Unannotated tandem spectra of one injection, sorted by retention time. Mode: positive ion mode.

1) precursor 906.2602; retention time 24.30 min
147.0661 10.39%
149.0452 44.56%
167.0556 7.12%
207.0328 7.78%
221.0849 67.48%
225.0437 36.38%
239.0955 21.06%
267.0002 9.80%
281.0517 46.22%
283.2637 9.89%
285.0103 25.59%
299.0623 37.28%
311.2953 7.64%
341.0185 63.57%
344.9771 6.96%
355.0710 100.00%
359.0293 58.98%
400.9855 16.97%
415.0376 21.86%
418.9958 6.09%
429.0898 27.95%
475.0034 5.11%

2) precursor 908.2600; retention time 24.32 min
149.0453 65.43%
221.0850 100.00%
222.0852 20.90%
223.0809 20.74%
225.0435 50.44%
239.0954 26.32%
281.0515 50.63%
283.2636 50.24%
285.0104 27.25%
299.0625 42.97%
311.2956 19.30%
341.0184 72.07%
342.0190 30.37%
343.0165 34.86%
355.0708 84.42%
356.0711 44.19%
357.0693 47.95%
359.0293 72.90%
360.0285 23.77%
361.0266 29.13%
429.0907 26.03%
431.0883 22.58%

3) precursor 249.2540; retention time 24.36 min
118.1244 29.22%
132.1333 100.00%
189.1187 2.45%
203.2376 2.76%
231.2227 11.93%

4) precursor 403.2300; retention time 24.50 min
273.0610 2.56%
283.2917 100.00%
284.2890 24.12%
329.1269 37.99%
343.1455 4.05%
357.2399 2.32%
361.2424 5.45%
384.3796 8.32%
385.3072 19.10%
386.2097 5.14%

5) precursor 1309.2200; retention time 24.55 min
1012.0486 2.61%
1026.0217 6.33%
1100.0883 14.86%
1114.1979 7.87%
1187.1984 14.53%
1188.1284 54.00%
1202.2313 3.12%
1276.0222 100.00%
1277.0031 2.13%
1291.3153 6.55%
1292.1782 23.55%

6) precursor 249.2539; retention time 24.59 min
118.1029 26.34%
132.1487 100.00%
189.1745 3.36%
203.1458 3.07%
231.1562 11.85%

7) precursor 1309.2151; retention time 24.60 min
1027.4316 4.61%
1040.8590 4.43%
1043.8292 3.60%
1101.3942 9.23%
1102.2380 22.88%
1116.1692 10.96%
1168.3651 3.19%
1170.2169 3.56%
1174.6550 4.93%
1188.3677 7.87%
1189.2803 20.03%
1190.1609 100.00%
1203.6884 4.23%
1226.2043 8.99%
1251.1772 8.54%
1253.0232 4.28%
1276.4446 4.95%
1277.6997 25.29%
1278.3438 96.00%
1279.7831 5.01%
1293.1958 10.18%
1294.1729 46.46%

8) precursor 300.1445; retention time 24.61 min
111.1459 4.65%
182.1085 5.05%
199.0420 32.30%
200.1349 26.66%
212.1997 4.48%
225.1844 5.00%
226.0825 4.30%
237.1615 4.28%
240.2264 9.96%
241.1620 6.64%
242.0211 4.25%
254.1437 9.57%
255.1139 5.08%
256.2415 3.81%
258.1770 7.16%
258.9839 5.76%
264.0100 4.20%
265.2345 9.14%
272.0122 6.27%
281.2716 5.09%
282.1926 75.39%
283.1264 100.00%

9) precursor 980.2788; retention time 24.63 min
147.0659 15.94%
149.0452 75.20%
167.0557 11.27%
207.0326 12.40%
221.0849 90.23%
225.0434 56.35%
239.0954 35.06%
266.9998 14.23%
281.0516 100.00%
285.0102 30.71%
295.1041 5.87%
299.0623 77.93%
326.9662 11.16%
341.0185 86.52%
344.9771 18.27%
355.0708 92.63%
359.0292 73.73%
400.9857 16.03%
415.0375 46.46%
418.9963 5.56%
429.0894 24.38%
475.0053 7.24%

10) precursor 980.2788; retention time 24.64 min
221.1475 4.36%
248.9760 3.73%
265.0216 4.69%
266.9861 7.34%
281.0513 57.42%
285.1127 2.43%
295.0735 3.00%
299.0095 16.93%
325.0059 6.43%
341.0242 27.61%
355.0739 45.09%
358.9776 8.57%
369.1883 3.49%
415.0697 10.00%
429.0832 100.00%
429.7695 2.91%
503.0773 82.13%
963.3271 6.92%

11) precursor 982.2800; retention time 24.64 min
149.0451 95.31%
221.0848 100.00%
222.0855 20.75%
225.0434 67.58%
239.0954 31.08%
281.0517 98.83%
282.0526 30.25%
283.0493 22.57%
285.0100 32.18%
299.0625 79.20%
300.0635 25.00%
341.0182 66.31%
342.0186 31.67%
343.0173 30.66%
355.0711 71.63%
356.0710 31.79%
357.0688 28.47%
359.0291 67.82%
360.0293 25.12%
361.0271 24.84%
415.0377 29.61%
417.0356 20.26%

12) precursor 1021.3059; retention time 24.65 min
609.6780 13.54%
635.4782 11.27%
663.7765 100.00%
703.4187 9.89%
719.8480 25.43%
734.5969 13.90%
765.4465 11.90%
914.9122 9.38%
936.2561 14.18%
942.4101 16.43%
947.6198 17.63%
955.5378 9.41%
958.9220 10.59%
961.0577 23.22%
961.9531 13.61%
963.5805 17.71%
975.6472 11.79%
977.2247 11.19%
978.5967 11.44%
985.8674 24.93%
1002.9275 95.93%
1003.8544 81.07%

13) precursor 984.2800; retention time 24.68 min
280.9926 68.36%
281.9985 46.26%
283.0215 56.59%
299.0449 22.81%
301.0437 20.24%
340.9622 23.57%
342.0349 19.19%
342.9948 34.94%
355.0217 55.71%
356.0402 32.20%
357.0788 55.47%
429.0768 64.11%
430.1053 82.91%
431.0734 99.07%
432.0538 52.78%
433.1624 34.30%
503.0902 29.88%
504.1565 50.00%
505.1024 100.00%
506.0676 46.19%
507.0555 40.70%
967.2350 26.56%

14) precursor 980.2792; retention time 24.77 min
147.0658 19.45%
149.0451 83.25%
167.0558 12.81%
207.0332 13.17%
221.0848 94.63%
225.0434 60.35%
239.0954 37.74%
266.9990 17.35%
281.0516 99.71%
285.0101 32.89%
299.0623 84.03%
324.9860 5.91%
326.9666 9.32%
341.0183 100.00%
344.9774 18.41%
355.0707 89.55%
359.0291 82.76%
400.9867 15.76%
415.0377 51.51%
418.9996 6.08%
429.0886 25.32%
475.0040 7.40%

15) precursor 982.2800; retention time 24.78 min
147.0656 23.61%
149.0452 99.52%
221.0848 100.00%
225.0430 43.00%
239.0958 32.00%
281.0512 87.07%
282.0508 19.39%
283.0505 26.59%
285.0103 31.36%
299.0625 79.33%
300.0625 24.31%
301.0594 27.99%
341.0184 74.36%
343.0146 21.27%
355.0710 62.18%
356.0697 20.47%
357.0650 22.97%
359.0298 65.38%
360.0320 19.76%
361.0243 26.56%
415.0385 31.44%
417.0374 22.89%

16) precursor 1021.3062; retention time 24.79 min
289.1661 9.08%
663.6733 100.00%
691.1284 10.13%
719.6534 30.73%
747.6528 8.21%
789.5787 10.54%
803.6921 8.23%
833.5511 11.38%
891.5202 12.32%
906.0072 8.74%
936.1456 15.27%
947.5712 13.14%
959.5895 10.18%
961.2634 46.33%
962.6899 19.72%
963.7059 19.77%
984.9654 12.36%
985.9237 18.12%
993.9122 8.89%
1002.9227 51.69%
1003.8389 82.20%
1004.7907 11.99%

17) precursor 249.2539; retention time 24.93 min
118.1315 29.61%
132.1594 100.00%
203.2266 2.37%
231.1638 11.53%

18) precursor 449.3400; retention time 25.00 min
142.0675 8.03%
239.1926 10.58%
290.1251 12.72%
291.1354 11.57%
299.3243 6.58%
309.2574 6.54%
319.1621 7.88%
335.1414 34.20%
361.2762 15.05%
369.3941 6.43%
387.2831 6.71%
389.1819 41.50%
391.2460 16.25%
403.3552 9.96%
404.2477 7.39%
405.3137 8.80%
413.2124 16.44%
430.4600 9.69%
431.3523 100.00%
432.3698 17.41%
440.5023 7.30%
449.3389 83.01%

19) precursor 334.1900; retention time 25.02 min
97.1212 18.62%
101.0435 23.61%
104.9992 11.38%
109.1356 9.03%
111.1435 12.66%
115.0963 16.03%
131.0569 8.33%
149.0688 14.16%
157.1317 8.18%
169.1554 16.15%
203.2559 13.45%
215.1176 41.63%
271.1418 13.88%
274.0925 24.96%
276.0470 18.27%
290.0564 12.96%
292.0889 15.75%
293.0795 8.64%
299.0575 24.49%
306.1437 12.88%
316.1983 70.85%
317.0919 100.00%

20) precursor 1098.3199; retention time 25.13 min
255.2864 20.54%
607.5797 20.43%
777.6393 30.05%
810.9942 17.38%
819.3525 23.69%
887.6817 22.78%
905.9312 20.62%
911.4766 22.12%
936.0880 19.65%
1003.8394 42.91%
1037.8053 55.40%
1039.1196 27.26%
1040.4384 23.75%
1041.0724 17.67%
1056.5516 21.31%
1058.6497 30.35%
1062.0767 42.34%
1063.8740 19.50%
1075.8116 85.89%
1078.7241 46.82%
1079.9872 100.00%
1081.0750 84.76%

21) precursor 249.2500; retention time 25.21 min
118.1209 26.88%
132.1073 100.00%
189.0718 3.25%
203.2297 2.22%
231.1532 10.32%

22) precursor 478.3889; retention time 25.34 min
157.0936 6.96%
347.2021 8.52%
391.2581 8.50%
393.2888 7.46%
415.3802 8.59%
417.4773 11.27%
418.3147 20.94%
419.2705 18.39%
420.4231 16.87%
421.2501 10.42%
432.4284 7.65%
433.5271 11.33%
434.3382 8.85%
435.2765 14.12%
437.1619 6.67%
442.3140 10.27%
443.2496 25.15%
459.4589 18.09%
460.3753 71.14%
461.2948 100.00%
462.3503 6.63%
469.3190 12.16%

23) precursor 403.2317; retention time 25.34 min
283.2640 100.00%
284.2675 24.28%
384.2287 7.39%
385.2341 2.38%

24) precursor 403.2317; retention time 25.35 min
273.1185 2.44%
283.3074 100.00%
284.2714 21.33%
313.3039 2.25%
328.3549 2.46%
329.2021 36.01%
343.1781 4.71%
345.2314 2.40%
361.2632 3.29%
367.4264 2.71%
384.3341 6.03%
385.3122 17.47%
386.2122 3.89%

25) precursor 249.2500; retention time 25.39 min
118.1496 28.69%
132.1288 100.00%
231.1289 11.96%

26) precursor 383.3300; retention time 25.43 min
123.1592 7.67%
137.1538 9.58%
157.1293 8.13%
163.1309 8.89%
183.1512 7.04%
195.2213 7.22%
209.1742 6.67%
225.2283 6.77%
239.2005 11.36%
247.3013 13.01%
253.1544 17.53%
283.3261 6.36%
295.2556 16.11%
311.2613 8.05%
321.2835 7.74%
323.2867 30.44%
325.2137 11.86%
327.1340 36.45%
337.3408 8.41%
347.2214 12.86%
365.3002 100.00%
366.2797 13.09%

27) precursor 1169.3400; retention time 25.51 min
604.4198 27.95%
611.4106 23.49%
704.4335 23.54%
745.5851 20.01%
951.3177 25.76%
969.5131 39.37%
971.0291 30.18%
972.0101 57.81%
1067.5995 18.75%
1069.0425 39.14%
1073.5342 23.95%
1095.2113 17.76%
1106.1304 26.86%
1108.9528 46.73%
1110.4501 18.81%
1111.1907 23.28%
1112.2845 20.76%
1133.1659 39.34%
1133.8851 27.37%
1145.3096 18.16%
1151.2445 100.00%
1151.9344 61.08%

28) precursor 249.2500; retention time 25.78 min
118.0954 29.44%
132.1444 100.00%
231.1713 10.77%

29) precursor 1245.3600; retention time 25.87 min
297.1567 10.14%
385.3353 8.83%
463.1585 5.64%
618.6731 8.49%
693.5416 27.55%
815.4847 14.10%
852.7819 10.93%
888.5737 7.16%
989.1115 28.68%
991.7963 15.55%
1023.0666 22.96%
1077.8083 9.37%
1154.9908 13.29%
1184.8090 6.77%
1187.1554 13.96%
1190.2853 20.34%
1201.7837 7.00%
1208.1331 24.58%
1209.1265 17.82%
1209.8997 22.49%
1227.3792 100.00%
1228.1637 91.31%

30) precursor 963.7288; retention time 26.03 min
291.2237 23.94%
329.2657 2.18%
347.2533 16.92%
655.5475 100.00%
927.8558 4.21%
928.8733 2.33%
945.1785 3.46%
945.8838 32.30%
946.8776 10.05%

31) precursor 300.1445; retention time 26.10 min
123.1559 4.70%
131.9373 3.16%
166.0906 4.00%
199.0813 36.38%
200.0972 30.69%
225.2865 3.10%
238.2220 4.34%
239.1074 5.83%
240.2260 12.05%
241.9928 3.79%
243.2283 6.87%
244.2735 7.04%
247.2701 3.76%
256.2086 3.42%
258.2608 7.64%
259.0787 6.65%
264.1926 6.43%
265.1418 9.64%
272.1753 4.07%
282.1150 92.29%
283.2180 100.00%
300.1422 55.42%

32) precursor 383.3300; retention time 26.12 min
123.1080 6.99%
137.1023 6.30%
157.1694 8.64%
163.1990 5.99%
225.1937 6.27%
239.2147 8.56%
247.2388 9.86%
251.1656 5.68%
253.2521 15.41%
269.2248 5.18%
295.1953 12.24%
309.1718 6.92%
323.1863 24.34%
325.2338 7.69%
327.1094 30.14%
337.3292 6.19%
339.2757 5.78%
341.2734 6.47%
347.1207 10.83%
355.3905 6.96%
365.2754 100.00%
366.3688 7.34%

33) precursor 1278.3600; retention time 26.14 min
281.0375 40.84%
282.0813 10.90%
283.1083 12.82%
299.0531 7.36%
325.0750 13.98%
327.0569 9.54%
340.9967 36.13%
342.0139 15.56%
343.1030 7.96%
355.0634 100.00%
356.0760 42.63%
357.0661 24.93%
359.1111 8.82%
415.1277 13.72%
429.0890 86.82%
430.0874 44.87%
431.1755 31.15%
503.0903 51.12%
504.1235 28.10%
505.1430 22.11%
579.2436 8.32%
1261.2002 27.83%

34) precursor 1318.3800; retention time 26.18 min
554.0167 30.84%
623.4897 26.08%
627.1271 37.09%
780.7340 43.92%
839.6137 48.05%
876.7783 22.59%
941.3907 51.78%
950.2225 55.11%
993.8752 27.78%
1042.5641 22.12%
1154.9211 80.38%
1218.0906 28.30%
1228.3342 25.14%
1256.3674 41.74%
1257.8236 36.26%
1258.7572 28.87%
1280.0287 30.32%
1282.0967 33.96%
1299.8655 63.11%
1301.0765 100.00%
1302.0020 52.47%
1306.4177 66.27%

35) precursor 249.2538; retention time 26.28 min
118.1431 32.93%
132.1450 100.00%
189.1279 2.02%
231.1481 10.53%

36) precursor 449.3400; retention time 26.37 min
133.0558 7.55%
239.2646 13.23%
289.1602 6.50%
290.2984 16.19%
291.2321 12.61%
308.2865 5.69%
309.2179 5.99%
319.2102 5.67%
335.1632 34.30%
343.3325 7.12%
361.2755 7.77%
369.3533 8.15%
371.2105 6.02%
389.1484 32.01%
391.1656 15.01%
403.3104 9.03%
405.3543 9.58%
413.2385 12.10%
414.2381 5.71%
431.2514 100.00%
432.2149 24.04%
440.7080 5.58%

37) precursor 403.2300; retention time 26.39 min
273.2319 2.75%
283.2624 100.00%
284.2661 25.02%
329.1300 43.38%
343.2426 5.32%
345.1472 2.47%
361.2649 5.76%
367.3970 2.18%
384.3037 7.88%
385.3173 23.03%
386.2336 3.79%

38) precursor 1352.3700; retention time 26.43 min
281.0201 25.22%
324.9725 23.14%
326.0598 9.44%
327.0724 12.45%
340.9929 42.02%
341.9579 16.19%
343.0756 10.78%
355.0517 100.00%
356.0323 40.45%
357.1156 26.51%
358.9232 15.65%
360.0103 6.57%
369.1028 5.99%
415.0901 9.80%
429.0561 94.82%
430.0757 47.75%
431.0191 41.60%
503.0418 39.53%
504.1026 23.03%
505.0484 19.85%
577.0961 7.51%
1335.2136 12.45%

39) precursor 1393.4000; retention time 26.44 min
913.2372 22.47%
943.6465 23.85%
995.0320 23.12%
1103.7217 28.27%
1165.2279 51.01%
1219.3910 29.19%
1228.7292 27.85%
1234.7201 32.66%
1246.9388 20.02%
1276.4011 22.55%
1309.0974 23.99%
1317.4763 33.67%
1318.3008 65.49%
1319.6606 100.00%
1330.1342 32.96%
1333.8953 27.97%
1355.8926 31.85%
1356.6525 22.28%
1359.3009 28.62%
1371.3942 34.13%
1374.9109 85.93%
1376.1230 92.29%

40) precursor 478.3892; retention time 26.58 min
249.2110 6.59%
305.1722 8.08%
337.2764 9.35%
365.1522 9.22%
378.3000 6.58%
391.3214 8.80%
393.2322 10.31%
415.2436 6.32%
417.3993 10.38%
418.2230 24.06%
419.2166 25.47%
420.1686 13.81%
421.2684 15.19%
433.3619 7.87%
437.2885 6.70%
442.3218 13.58%
443.3130 21.61%
451.4084 6.49%
459.5338 28.34%
460.4382 100.00%
461.3026 87.91%
469.5146 10.90%

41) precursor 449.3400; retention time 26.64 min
141.1393 13.87%
142.1779 10.84%
239.1992 10.94%
289.1449 7.98%
290.1634 15.44%
291.1682 20.17%
309.2928 9.24%
319.1935 8.94%
335.1083 35.30%
361.2935 8.98%
369.3397 7.94%
387.2834 7.79%
389.1178 30.00%
391.2253 19.62%
403.3647 7.24%
404.1868 6.82%
405.2128 8.04%
413.3555 14.37%
431.3418 87.30%
432.2256 20.04%
440.8057 6.63%
449.3398 100.00%

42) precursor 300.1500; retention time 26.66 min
169.1099 4.31%
183.0845 4.36%
199.0616 40.01%
200.1067 34.35%
224.1005 3.88%
237.1701 7.54%
240.2679 17.79%
241.0990 4.01%
242.1241 6.52%
243.2481 6.06%
244.2446 7.75%
255.1830 7.36%
256.1308 5.24%
258.1347 14.33%
258.8556 4.33%
265.2076 5.30%
272.1885 5.53%
276.9576 3.66%
281.2204 8.33%
282.2190 68.26%
283.1376 100.00%
283.7859 4.45%

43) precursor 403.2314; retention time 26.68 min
273.1406 2.92%
283.2413 100.00%
284.2368 21.02%
311.2811 2.28%
313.3350 2.30%
329.1311 47.63%
343.1801 3.14%
345.1606 2.40%
361.2891 4.57%
384.2873 6.45%
385.2513 20.68%
386.1540 4.35%

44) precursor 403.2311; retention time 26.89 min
273.1587 3.78%
283.2622 100.00%
284.2302 25.93%
329.0933 51.66%
343.1054 4.39%
345.1921 2.58%
357.2678 3.64%
361.0328 5.45%
367.2862 3.62%
384.3356 7.93%
385.2513 21.67%
386.2620 3.28%

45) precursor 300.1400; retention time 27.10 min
109.1412 4.48%
143.1248 5.30%
168.9150 6.54%
170.1514 4.95%
199.0693 56.59%
200.1317 34.23%
201.0267 4.43%
225.1782 5.68%
226.2050 6.70%
240.1208 24.46%
242.2457 9.23%
243.3024 6.95%
244.2406 5.62%
254.1815 12.74%
258.1725 18.07%
259.0303 6.21%
264.2672 4.90%
265.1585 8.58%
272.2948 5.76%
281.1641 6.38%
282.1870 62.11%
283.2665 100.00%

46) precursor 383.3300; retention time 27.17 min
123.0383 8.70%
137.0427 5.81%
157.0728 8.09%
211.1966 6.83%
239.1938 7.74%
247.2863 8.23%
251.0720 6.62%
253.1217 13.54%
269.1270 6.60%
271.2932 10.31%
283.1208 5.45%
295.1104 12.75%
309.1280 8.69%
323.1440 29.88%
325.1958 7.93%
327.0544 30.02%
337.2483 7.81%
341.3045 6.27%
347.1158 8.87%
355.3135 7.60%
365.2826 100.00%
366.2765 11.40%

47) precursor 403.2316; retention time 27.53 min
283.2639 100.00%
284.2673 22.71%
384.2291 12.72%
385.2330 4.40%

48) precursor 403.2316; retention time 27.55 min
273.1821 2.59%
283.2563 100.00%
284.2612 23.83%
313.3664 2.01%
329.1089 51.51%
343.0812 5.16%
357.3042 2.30%
361.1865 4.55%
367.2694 3.47%
384.3095 9.61%
385.2745 20.53%
386.1418 4.72%

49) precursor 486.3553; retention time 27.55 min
93.1295 59.45%
96.1016 55.15%
249.8961 71.47%
283.2637 79.82%
311.2928 100.00%
426.4146 75.81%

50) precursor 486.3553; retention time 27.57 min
296.2603 3.87%
359.2350 3.44%
367.4137 5.61%
398.3073 6.51%
399.2402 100.00%
399.8934 4.48%
401.2005 8.01%
409.1218 4.48%
426.3385 11.94%
427.3235 4.34%
428.3241 14.02%
440.3792 6.49%
441.4865 3.24%
442.3530 5.56%
444.3755 6.39%
450.2238 6.56%
451.3766 12.54%
467.4864 7.35%
468.3712 54.29%
469.3607 48.39%
477.3819 3.41%
478.1128 3.36%

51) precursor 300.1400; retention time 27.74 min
111.0889 5.04%
169.1333 4.34%
199.0951 39.62%
200.0763 44.70%
225.2245 7.82%
226.1797 8.66%
239.2535 7.76%
240.1303 25.61%
241.1647 5.20%
242.0889 4.02%
244.2356 8.21%
254.2150 7.07%
255.2130 4.85%
258.0637 12.76%
259.1080 4.39%
264.2261 9.79%
265.2360 5.32%
270.1330 3.33%
271.7309 5.74%
281.2945 11.19%
282.2579 81.15%
283.1817 100.00%

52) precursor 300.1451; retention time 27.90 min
169.1942 3.23%
198.1647 3.97%
199.1576 45.02%
200.1091 45.92%
211.1547 3.31%
224.2610 3.14%
226.2455 5.27%
239.9498 15.91%
242.0722 12.38%
243.2222 7.30%
244.2343 3.81%
254.2532 11.60%
255.2213 4.15%
256.0449 3.52%
258.2119 17.08%
259.0658 4.34%
265.2090 7.17%
272.2134 8.72%
273.0063 3.15%
281.2368 13.57%
282.1603 79.30%
283.1961 100.00%

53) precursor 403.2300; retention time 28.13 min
269.2709 2.02%
273.0869 2.56%
283.2860 100.00%
284.2841 26.37%
329.1771 41.11%
343.2833 3.61%
345.1404 3.11%
361.3050 4.76%
367.3280 3.77%
384.2745 8.48%
385.3164 18.71%
386.2711 5.47%

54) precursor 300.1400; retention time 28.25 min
152.0434 4.37%
168.9386 4.49%
199.0618 49.58%
200.1272 47.29%
211.2671 8.72%
212.1325 4.13%
223.1544 4.07%
226.1203 6.67%
229.1320 5.80%
239.2415 7.06%
240.0667 23.62%
241.1860 6.25%
242.1032 6.51%
243.2170 5.45%
244.1618 7.66%
255.2832 6.36%
256.1161 6.45%
258.1657 11.32%
259.0862 7.18%
264.2538 8.15%
282.2130 69.92%
283.1605 100.00%

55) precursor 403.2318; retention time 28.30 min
283.2638 100.00%
284.2672 21.68%
384.2289 10.17%
385.2319 3.42%

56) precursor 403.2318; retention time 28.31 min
273.1877 2.94%
283.2684 100.00%
284.2716 23.93%
329.1330 37.11%
343.1455 3.27%
345.1881 2.20%
361.2162 3.86%
384.2881 6.38%
385.2834 18.04%
386.1993 3.93%

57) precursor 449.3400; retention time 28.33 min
85.0252 10.72%
141.1234 17.53%
142.1050 13.72%
239.1009 11.42%
263.1862 8.70%
289.2273 12.67%
290.1702 12.18%
291.2209 20.70%
335.1946 32.88%
349.2268 7.00%
361.2717 8.99%
369.3570 13.89%
375.2881 9.54%
387.2493 8.09%
389.1711 30.62%
391.1812 27.18%
403.3552 10.83%
405.3308 10.65%
408.3177 7.48%
413.2544 16.68%
431.3141 100.00%
432.2715 23.14%

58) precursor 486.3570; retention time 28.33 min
121.0658 56.13%
187.1010 49.04%
255.2328 69.87%
256.8453 47.83%
265.1419 84.98%
283.2635 100.00%
291.2713 57.71%
329.1721 74.89%
402.1944 48.74%
465.2122 63.47%
483.9556 63.07%

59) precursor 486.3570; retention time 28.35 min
283.3180 4.17%
311.2335 3.88%
328.3360 3.92%
367.3702 4.05%
398.3188 6.53%
399.2517 100.00%
400.1715 3.37%
401.1590 9.35%
409.3201 3.55%
423.3326 3.03%
425.7931 5.98%
426.4116 9.44%
428.3378 6.81%
440.1960 3.30%
441.3467 4.65%
442.1547 4.97%
443.9941 3.49%
450.0291 6.25%
451.3351 12.97%
468.4470 50.06%
469.3025 45.94%
478.0034 3.56%

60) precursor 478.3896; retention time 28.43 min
337.3758 7.96%
375.4546 9.28%
391.2115 7.16%
393.1207 23.59%
398.3125 6.62%
415.3525 14.63%
418.2744 38.62%
419.2611 23.31%
420.1591 24.23%
421.2607 21.50%
432.3483 8.82%
434.2675 8.93%
435.2848 9.34%
436.3596 7.63%
437.3130 7.45%
442.1266 12.34%
443.2002 24.42%
459.4820 23.39%
460.3615 85.52%
461.2823 100.00%
469.4807 24.50%
478.3828 75.17%

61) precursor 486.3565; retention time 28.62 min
139.8580 51.15%
222.7653 62.39%
239.1516 55.93%
273.9750 48.51%
283.2639 100.00%
311.2917 71.32%
356.3204 61.11%
466.1628 58.44%

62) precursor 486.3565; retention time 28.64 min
337.1460 3.24%
354.3825 3.61%
355.1410 3.86%
370.1012 3.03%
396.2729 3.02%
397.4083 3.24%
399.2561 100.00%
401.1931 12.51%
411.1208 3.06%
425.4450 3.08%
426.1896 20.20%
427.1931 4.60%
428.2110 13.76%
441.3274 3.21%
442.3219 3.58%
450.2563 3.18%
451.3344 10.25%
458.4068 3.30%
459.3087 3.34%
468.3395 45.71%
469.2726 44.82%
477.1844 4.06%

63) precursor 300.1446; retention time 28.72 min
154.1837 5.32%
166.1065 4.02%
199.0310 39.48%
200.1219 34.84%
210.1699 4.05%
225.0677 5.34%
240.2611 19.91%
241.2234 5.72%
242.1327 6.96%
243.0082 8.34%
244.2068 9.18%
254.2689 22.11%
256.0047 8.39%
256.8987 4.63%
258.1258 25.02%
259.1001 6.82%
264.0314 16.43%
265.1170 6.83%
273.1340 6.25%
273.8630 5.00%
282.1357 100.00%
283.1650 83.20%

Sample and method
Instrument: LTQ Velos ETD
This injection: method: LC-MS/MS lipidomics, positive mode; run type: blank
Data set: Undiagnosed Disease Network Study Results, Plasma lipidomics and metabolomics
